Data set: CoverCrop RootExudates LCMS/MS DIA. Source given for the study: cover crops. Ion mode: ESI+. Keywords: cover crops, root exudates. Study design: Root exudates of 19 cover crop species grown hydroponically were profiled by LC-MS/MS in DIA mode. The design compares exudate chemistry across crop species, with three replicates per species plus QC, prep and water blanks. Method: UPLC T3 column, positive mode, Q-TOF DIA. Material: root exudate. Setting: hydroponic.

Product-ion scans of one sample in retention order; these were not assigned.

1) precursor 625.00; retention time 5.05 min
121.029 24
149.024 100
150.027 9
204.981 14
207.066 64
229.048 45
265.108 10
365.194 30
406.217 9
421.111 49
422.115 9
553.321 28
563.379 12
567.299 18

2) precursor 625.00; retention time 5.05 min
121.029 24
149.024 100
150.027 8
204.981 13
207.066 63
208.069 8
229.048 48
265.108 10
365.194 23
421.111 52
422.114 9
553.320 9
563.378 9
567.299 11

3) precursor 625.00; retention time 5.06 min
121.029 25
149.024 100
150.027 9
204.981 13
207.066 65
208.069 8
229.048 48
265.107 10
307.153 7
365.194 23
421.111 54
422.114 10
563.379 7
567.299 8

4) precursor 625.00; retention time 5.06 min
121.029 24
149.024 100
150.027 8
204.982 13
207.066 62
208.070 7
229.048 45
265.108 10
307.153 9
365.195 32
421.111 54
422.115 10
567.300 7
597.347 6

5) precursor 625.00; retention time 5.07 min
121.029 23
149.024 100
150.028 8
204.982 11
207.066 64
229.048 49
265.107 10
307.153 11
365.194 44
366.198 8
421.111 69
422.114 12
567.298 9
597.347 8

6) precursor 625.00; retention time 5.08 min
121.029 20
149.024 100
204.981 9
207.066 70
229.048 64
265.107 10
307.153 12
365.194 47
366.198 9
421.111 98
422.115 18
563.378 13
567.299 13
597.347 11

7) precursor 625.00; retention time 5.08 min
121.029 12
149.024 72
171.006 7
207.066 54
208.070 7
229.048 54
265.108 8
365.194 25
421.111 100
422.114 18
563.378 20
567.299 11
597.347 12
611.325 9

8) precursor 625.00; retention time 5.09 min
121.029 9
149.024 67
171.005 7
207.066 53
229.048 54
365.194 15
421.111 100
422.114 18
547.862 9
563.379 32
564.381 10
567.298 11
597.347 13
611.324 8

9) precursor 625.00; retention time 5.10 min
121.029 9
149.024 69
207.066 56
229.048 60
354.190 10
365.194 11
421.111 100
422.115 18
547.862 11
563.378 38
564.382 11
567.299 11
597.348 13
611.325 11

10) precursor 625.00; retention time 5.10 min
121.029 14
149.024 86
171.005 11
207.066 72
229.048 85
230.052 10
311.183 11
354.189 16
421.111 100
422.114 18
547.863 12
563.378 33
597.347 21
611.324 12

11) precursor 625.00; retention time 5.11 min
121.029 18
149.024 100
171.006 13
207.066 79
208.069 9
229.048 93
230.051 11
311.184 10
354.189 20
421.111 92
422.115 17
563.379 26
597.347 32
611.326 11

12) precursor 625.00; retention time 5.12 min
121.029 21
149.024 100
171.005 10
204.981 11
207.066 70
229.048 77
230.051 9
354.189 19
421.111 71
422.114 14
563.378 27
597.346 48
598.351 13
611.325 11

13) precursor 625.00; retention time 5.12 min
121.029 23
149.024 100
204.981 14
207.066 60
229.048 57
265.108 10
354.190 18
421.111 53
422.114 9
563.378 27
564.382 8
597.347 64
598.350 17
611.325 11

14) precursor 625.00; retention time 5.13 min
121.029 24
149.024 100
150.028 8
204.981 15
207.066 56
229.048 45
265.108 12
354.190 17
421.111 41
422.115 8
563.378 25
597.346 59
598.350 16
611.325 13

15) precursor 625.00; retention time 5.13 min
121.029 26
149.024 100
150.027 8
167.034 8
204.981 17
207.066 54
229.048 41
265.108 13
354.189 18
421.111 40
563.378 24
597.346 44
598.350 12
611.325 13

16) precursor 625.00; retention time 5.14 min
121.029 26
149.024 100
204.981 17
207.066 50
229.048 35
265.108 13
305.100 9
354.189 22
405.246 9
421.111 41
428.231 10
563.378 22
597.346 29
611.325 14

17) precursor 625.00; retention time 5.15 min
121.029 25
149.024 100
204.981 16
207.066 47
229.048 26
265.108 14
354.190 25
405.246 14
421.111 50
428.231 15
450.294 14
563.378 23
597.346 29
611.325 15

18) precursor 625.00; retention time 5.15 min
121.029 24
149.024 100
207.066 46
229.049 20
354.189 33
365.194 24
405.246 22
421.111 69
450.293 23
479.153 22
563.378 30
589.312 19
597.346 53
611.325 25

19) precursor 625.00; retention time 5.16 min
121.029 23
149.024 97
207.066 45
354.189 40
365.194 42
405.246 34
421.110 70
450.294 29
479.152 38
563.378 45
589.312 33
597.346 100
598.350 27
611.325 40

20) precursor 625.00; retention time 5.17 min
149.024 52
207.066 26
265.108 15
305.100 14
354.189 23
365.194 32
405.246 26
421.111 31
479.153 31
563.377 28
589.311 22
597.346 100
598.350 27
611.325 31

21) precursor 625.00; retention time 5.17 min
149.024 40
207.066 19
265.107 15
305.100 13
354.189 15
365.194 20
405.246 20
421.111 14
479.153 29
563.379 13
589.312 16
597.346 100
598.350 26
611.325 27

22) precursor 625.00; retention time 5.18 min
121.028 12
149.024 47
207.066 21
265.108 20
305.100 17
354.189 16
365.194 14
405.246 19
421.111 13
479.153 36
589.312 15
597.346 100
598.350 28
611.325 31

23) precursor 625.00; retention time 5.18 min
121.029 20
149.024 79
207.066 39
238.159 18
265.108 36
305.101 29
354.189 30
405.246 23
421.111 22
479.153 54
589.313 21
597.346 100
598.350 26
611.326 48

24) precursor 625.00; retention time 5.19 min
121.029 25
149.024 100
204.981 24
207.066 51
238.158 25
265.108 48
305.100 43
354.190 40
421.111 33
479.153 63
589.313 21
597.346 60
604.404 20
611.326 48

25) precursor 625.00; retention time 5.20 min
84.960 32
121.029 22
149.024 100
204.982 22
207.066 51
226.159 20
238.158 23
265.108 48
305.100 40
354.190 40
421.112 36
479.154 48
604.405 23
611.326 25

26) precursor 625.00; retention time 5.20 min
121.029 22
149.024 100
204.982 25
207.066 64
226.160 27
238.159 29
265.108 62
305.100 44
331.209 26
354.189 38
421.111 48
479.153 54
604.404 31
611.325 27

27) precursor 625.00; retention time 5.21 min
149.024 100
207.066 64
226.159 32
238.159 30
265.108 61
305.100 42
331.210 43
354.190 27
421.111 45
479.154 53
563.378 25
604.405 45
604.906 28
611.324 29

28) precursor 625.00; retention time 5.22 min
149.024 100
204.982 26
207.066 58
226.159 38
238.159 26
265.108 58
305.100 46
331.210 65
421.111 32
479.154 53
563.379 37
604.404 49
604.905 31
611.324 33

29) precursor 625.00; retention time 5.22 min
114.092 26
121.029 25
149.024 100
204.982 26
207.066 58
226.160 40
265.108 58
305.101 45
331.210 88
479.153 53
563.378 41
604.404 54
604.906 38
611.325 41

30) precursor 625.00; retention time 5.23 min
149.024 92
177.055 26
207.066 51
226.159 32
265.108 52
305.100 33
331.210 100
450.244 27
479.153 50
563.377 39
604.404 60
604.906 41
611.325 48
611.826 26

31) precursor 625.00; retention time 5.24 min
121.065 25
149.024 95
177.055 55
207.066 56
226.160 27
265.108 58
331.210 100
450.244 50
479.153 57
563.377 48
604.405 76
604.906 52
611.325 56
611.828 30

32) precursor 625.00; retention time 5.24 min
121.065 36
145.029 40
149.024 100
177.055 80
207.066 58
265.108 58
331.210 96
450.245 81
450.746 33
479.153 60
563.378 58
604.404 78
604.906 53
611.326 54

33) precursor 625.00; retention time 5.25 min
121.065 36
145.028 41
149.024 86
177.055 85
207.066 45
265.107 44
331.210 100
350.137 37
450.244 63
479.153 51
563.379 43
604.404 61
604.906 41
611.325 36

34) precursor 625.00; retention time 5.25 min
121.065 30
130.029 22
145.029 35
148.040 24
149.024 60
177.055 74
207.066 32
265.107 28
331.210 100
350.137 32
450.244 27
479.152 36
604.404 36
604.906 24

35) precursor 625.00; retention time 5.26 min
121.065 28
145.029 33
149.024 45
177.055 68
207.066 26
265.108 21
328.155 18
331.210 100
332.213 15
350.138 29
421.112 20
479.153 33
604.405 25
604.906 17

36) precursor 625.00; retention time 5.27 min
121.065 25
145.029 31
149.024 35
177.055 65
207.066 26
229.048 17
265.108 20
308.223 20
328.155 17
331.210 100
350.137 27
421.112 20
479.153 39
604.404 18

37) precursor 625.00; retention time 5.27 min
121.065 23
145.029 28
149.024 32
177.055 60
207.066 25
229.048 20
265.108 19
290.212 20
308.223 32
331.210 100
332.213 16
350.137 23
421.111 21
479.153 43

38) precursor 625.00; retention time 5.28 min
121.065 13
145.029 16
149.024 25
177.055 35
207.066 24
229.048 19
265.108 16
290.212 18
308.223 28
331.210 100
332.214 16
350.137 11
421.111 19
479.153 40

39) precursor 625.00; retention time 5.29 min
121.065 8
145.029 8
149.024 20
177.055 18
207.066 21
229.048 16
238.160 9
265.108 12
290.212 10
308.223 14
331.210 100
332.213 16
421.111 14
479.153 34

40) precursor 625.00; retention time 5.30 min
114.092 4
149.024 16
177.056 8
207.066 16
229.048 12
238.159 9
265.108 11
308.223 6
331.210 100
332.214 16
363.143 6
421.111 11
479.153 29
480.157 6

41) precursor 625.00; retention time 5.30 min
114.092 4
149.024 15
207.066 15
229.048 10
238.160 9
265.107 10
329.194 4
331.210 100
332.213 16
363.142 7
421.111 9
479.153 31
480.157 7
563.377 5

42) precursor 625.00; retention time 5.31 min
149.024 17
207.066 15
229.048 9
238.159 8
265.107 13
329.193 6
331.210 100
332.213 16
363.142 10
418.305 6
421.111 8
479.153 41
480.156 8
563.378 8

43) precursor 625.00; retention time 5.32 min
114.092 6
149.024 18
207.066 17
229.048 6
238.160 9
265.108 16
329.194 9
331.210 100
332.214 16
363.143 10
418.304 7
479.153 53
480.156 11
563.379 10

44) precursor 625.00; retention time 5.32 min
114.092 6
149.024 15
207.066 14
226.159 8
238.159 7
265.108 16
329.193 11
331.210 100
332.214 16
363.142 8
449.272 8
479.153 51
480.157 11
563.378 11

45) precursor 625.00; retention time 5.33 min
114.092 7
149.024 11
207.066 11
226.159 11
265.108 12
329.194 10
331.210 100
332.213 16
363.142 6
449.272 8
472.257 11
479.153 39
480.158 8
563.379 12

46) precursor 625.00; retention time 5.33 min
114.092 7
149.024 9
207.066 10
226.160 11
265.108 10
329.194 11
331.210 100
332.213 16
449.272 8
472.257 20
472.759 8
479.153 30
480.156 6
563.378 11

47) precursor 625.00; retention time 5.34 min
114.092 9
149.024 11
207.066 13
226.160 14
265.108 12
329.194 15
331.210 100
332.213 16
449.273 11
472.257 30
472.759 13
479.154 37
548.355 9
563.378 11

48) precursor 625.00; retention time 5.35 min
149.024 15
207.066 17
226.160 15
238.160 12
265.108 17
329.194 22
331.210 100
332.213 16
363.143 11
449.273 18
472.257 32
472.759 14
479.153 56
480.157 11

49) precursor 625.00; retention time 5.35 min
149.024 21
177.055 15
207.066 26
238.160 17
265.108 22
329.194 26
331.210 100
332.214 15
363.143 16
449.273 20
472.257 22
479.153 82
480.156 17
548.354 15

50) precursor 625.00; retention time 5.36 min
114.092 17
121.065 17
149.024 26
177.055 33
207.066 33
238.160 25
265.108 25
329.193 26
331.210 100
449.273 18
479.153 92
480.157 20
548.355 19
563.379 19

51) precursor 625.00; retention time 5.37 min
114.092 23
121.065 33
145.029 31
149.024 32
177.055 67
207.066 42
226.160 27
238.160 41
265.108 32
328.155 23
329.194 29
331.210 95
479.153 100
563.378 33

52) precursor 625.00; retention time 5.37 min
114.092 25
121.065 45
145.029 45
149.024 30
177.055 100
207.066 39
226.159 35
238.160 41
265.108 32
328.155 33
331.210 60
387.200 24
479.154 76
563.378 30

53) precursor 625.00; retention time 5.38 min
114.092 17
121.065 43
145.029 46
149.024 19
177.055 100
207.066 27
226.160 27
238.160 26
265.108 21
328.155 33
331.209 26
350.138 19
387.199 22
479.153 42

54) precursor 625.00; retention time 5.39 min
114.092 15
121.065 41
145.029 45
149.024 17
177.055 100
207.066 24
226.160 20
238.159 18
265.108 21
328.155 30
331.210 15
350.137 21
387.199 20
479.153 33

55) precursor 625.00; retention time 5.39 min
114.092 21
121.065 47
145.029 46
149.024 22
177.055 100
207.066 32
226.160 22
238.159 19
265.108 31
328.155 31
350.137 18
387.200 20
479.154 46
553.195 19

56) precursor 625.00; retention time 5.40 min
84.960 31
114.092 39
121.065 57
145.029 44
149.024 37
177.056 100
207.067 63
226.160 28
238.160 29
265.108 61
279.095 28
328.155 28
479.154 72
553.196 47

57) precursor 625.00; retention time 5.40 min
84.960 41
112.112 43
114.092 57
121.065 59
149.024 62
177.055 63
201.048 37
207.066 93
238.160 44
265.107 90
363.143 53
451.279 50
479.153 94
553.195 100

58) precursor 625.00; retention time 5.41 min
84.960 32
112.112 35
114.092 53
121.065 38
149.024 52
207.066 61
238.160 42
265.107 73
289.228 31
363.142 71
451.279 44
479.154 66
494.271 49
553.195 100

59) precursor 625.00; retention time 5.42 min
84.960 32
114.092 51
121.066 28
149.024 51
207.066 65
238.160 50
265.108 69
289.229 34
363.143 100
479.154 59
494.271 80
494.772 36
553.196 71
604.897 39

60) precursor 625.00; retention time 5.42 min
114.092 32
133.087 25
149.024 39
207.066 43
238.160 43
265.108 41
289.228 23
363.142 89
479.154 51
494.270 100
494.771 45
553.196 28
604.898 38
605.397 28

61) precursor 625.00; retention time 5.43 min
84.960 18
114.092 26
133.087 20
149.024 33
207.066 34
230.191 16
238.160 35
265.108 35
363.143 68
479.154 46
494.271 100
494.771 42
604.898 36
605.398 27

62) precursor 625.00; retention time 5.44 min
84.960 23
114.092 35
149.024 43
207.066 46
230.191 26
238.160 48
265.108 43
363.143 69
375.235 26
479.154 61
494.271 100
494.773 42
604.897 58
605.399 42

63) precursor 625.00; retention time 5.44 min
114.092 50
149.024 55
207.066 65
226.160 38
230.191 39
238.160 74
240.175 38
265.108 61
363.144 70
375.235 42
479.154 94
494.272 79
604.896 100
605.398 67

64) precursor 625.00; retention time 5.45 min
114.092 47
149.024 51
207.066 63
223.136 32
226.160 38
238.160 67
240.175 46
265.108 60
363.142 63
375.235 43
479.154 88
494.274 33
604.897 100
605.397 65

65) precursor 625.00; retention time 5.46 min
84.960 35
114.092 50
149.024 57
207.066 65
226.160 37
238.160 67
240.176 50
265.108 68
292.229 38
363.143 96
375.236 55
479.153 95
604.897 100
605.398 72

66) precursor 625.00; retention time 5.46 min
114.092 37
149.024 40
207.066 47
226.159 24
229.048 23
238.160 56
240.175 29
265.108 47
292.228 27
363.142 100
375.235 47
479.153 77
604.896 69
605.399 44

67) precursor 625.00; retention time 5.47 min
114.092 25
149.024 30
207.066 33
226.159 17
229.049 18
238.159 39
240.176 20
265.108 35
363.142 100
375.235 41
479.154 59
493.298 18
604.896 41
605.398 27

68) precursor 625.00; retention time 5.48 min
114.092 22
149.024 25
207.066 29
229.050 17
238.160 30
265.108 28
363.142 100
364.146 18
375.235 34
479.154 51
493.299 20
564.363 18
604.898 28
605.398 20

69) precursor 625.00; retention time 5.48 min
114.092 23
149.024 27
207.067 31
229.050 19
238.160 26
265.108 26
363.142 100
364.146 17
375.236 39
479.154 58
493.299 24
564.363 22
604.897 23
605.398 16

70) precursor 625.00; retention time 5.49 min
114.092 24
149.024 28
207.066 33
229.051 21
238.160 19
265.108 25
363.142 100
364.146 18
375.236 43
451.278 20
479.154 57
493.299 26
564.362 17
604.896 19

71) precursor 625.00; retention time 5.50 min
84.960 15
114.092 23
149.024 29
207.066 33
229.050 16
265.108 24
289.228 16
363.142 100
364.146 19
375.236 45
451.278 15
479.154 63
493.299 26
516.284 16

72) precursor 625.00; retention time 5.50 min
84.960 13
114.092 19
149.024 26
207.066 29
265.108 22
289.228 19
363.142 100
364.145 18
375.236 33
479.153 63
480.157 13
493.298 22
516.283 33
516.785 14

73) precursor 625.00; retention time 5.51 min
114.092 18
149.024 27
207.066 28
247.059 14
265.108 24
289.228 21
363.143 100
364.146 18
375.236 27
479.154 72
480.158 15
493.299 17
516.283 51
516.785 25

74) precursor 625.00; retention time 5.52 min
114.092 15
149.024 27
207.066 27
247.059 13
265.107 23
289.228 14
363.142 100
364.145 17
375.236 22
479.153 72
480.156 15
493.299 11
516.284 58
516.786 28

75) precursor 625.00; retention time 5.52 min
114.092 14
149.024 24
207.066 24
247.058 13
265.108 24
305.101 11
352.211 10
363.142 100
364.147 17
375.235 20
479.153 70
480.157 15
516.283 45
516.785 19

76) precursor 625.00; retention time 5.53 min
114.092 14
149.024 24
207.066 26
247.058 15
265.108 29
305.101 11
363.142 100
364.145 17
373.186 13
375.235 18
479.152 67
480.157 13
516.282 24
516.784 11

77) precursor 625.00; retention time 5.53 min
114.092 16
149.024 25
207.066 26
247.059 16
265.108 29
363.142 100
364.146 17
373.186 11
375.237 15
431.225 14
479.153 70
480.156 14
516.283 11
575.401 12

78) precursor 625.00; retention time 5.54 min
114.092 18
149.024 29
207.066 30
230.192 14
247.058 16
265.108 33
363.142 100
364.146 17
431.226 19
479.153 73
480.158 14
548.193 16
564.364 19
575.401 14

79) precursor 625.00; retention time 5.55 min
114.092 23
121.066 17
149.024 31
207.066 32
242.191 16
265.108 34
363.142 100
364.147 17
431.226 18
479.153 69
480.158 15
548.193 22
564.364 31
575.400 18

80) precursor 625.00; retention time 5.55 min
84.960 19
114.092 29
121.065 24
149.024 37
207.066 40
242.191 24
265.107 38
363.142 100
367.209 23
431.226 18
479.154 83
548.192 22
564.363 39
575.401 23

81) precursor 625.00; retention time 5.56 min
84.960 19
114.092 30
121.065 27
149.024 41
207.066 45
230.191 18
242.191 27
265.107 45
363.142 82
367.209 26
479.153 100
480.157 19
564.363 43
575.401 26

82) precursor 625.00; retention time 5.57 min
114.092 31
121.066 19
149.024 39
207.066 39
242.191 22
265.108 44
363.142 55
367.209 17
431.226 21
479.154 100
480.157 20
564.363 31
575.401 22
575.905 17

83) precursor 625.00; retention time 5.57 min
84.960 16
114.092 24
149.024 35
207.066 40
242.191 17
265.108 45
305.101 15
363.143 46
431.227 26
479.154 100
480.158 22
564.364 19
575.403 24
575.903 14

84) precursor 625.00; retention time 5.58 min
84.960 16
114.092 27
149.024 37
207.066 41
265.108 47
363.143 39
398.220 21
431.225 28
479.153 100
480.157 21
531.389 17
538.296 22
575.402 27
575.902 17

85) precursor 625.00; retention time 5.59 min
114.092 25
149.024 38
207.066 41
240.175 24
265.108 48
363.142 37
398.220 22
431.226 25
479.153 100
480.157 21
531.389 18
538.297 52
538.798 22
575.402 23

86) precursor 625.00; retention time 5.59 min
114.092 26
149.024 44
207.066 47
240.176 38
265.108 50
363.143 34
398.220 17
431.226 17
479.153 100
480.156 17
518.182 18
538.297 80
538.798 39
575.402 20

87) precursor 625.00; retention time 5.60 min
114.092 29
149.024 55
207.066 56
229.048 20
240.175 54
265.108 56
363.142 39
479.154 98
480.157 21
505.372 20
518.182 18
538.297 100
538.798 48
575.401 21

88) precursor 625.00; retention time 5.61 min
114.092 24
149.024 57
207.066 61
229.048 24
238.160 20
240.176 60
265.108 61
363.142 38
403.101 23
479.153 100
480.157 21
505.372 31
538.297 64
538.798 29

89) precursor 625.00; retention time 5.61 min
114.092 20
149.024 61
207.066 60
229.048 26
238.160 20
240.176 50
265.108 62
363.143 34
403.101 24
479.153 100
480.156 21
505.372 28
538.297 25
564.364 15

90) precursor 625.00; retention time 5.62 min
114.092 14
149.024 54
207.066 53
229.048 23
238.160 14
240.176 33
265.108 63
266.112 10
363.143 25
403.101 21
479.153 100
480.157 22
505.373 15
537.326 10

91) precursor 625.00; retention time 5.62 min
114.092 13
149.024 46
207.066 49
229.048 19
238.159 9
240.176 21
265.108 64
266.111 9
363.142 20
403.101 16
419.262 10
479.153 100
480.157 21
537.324 10
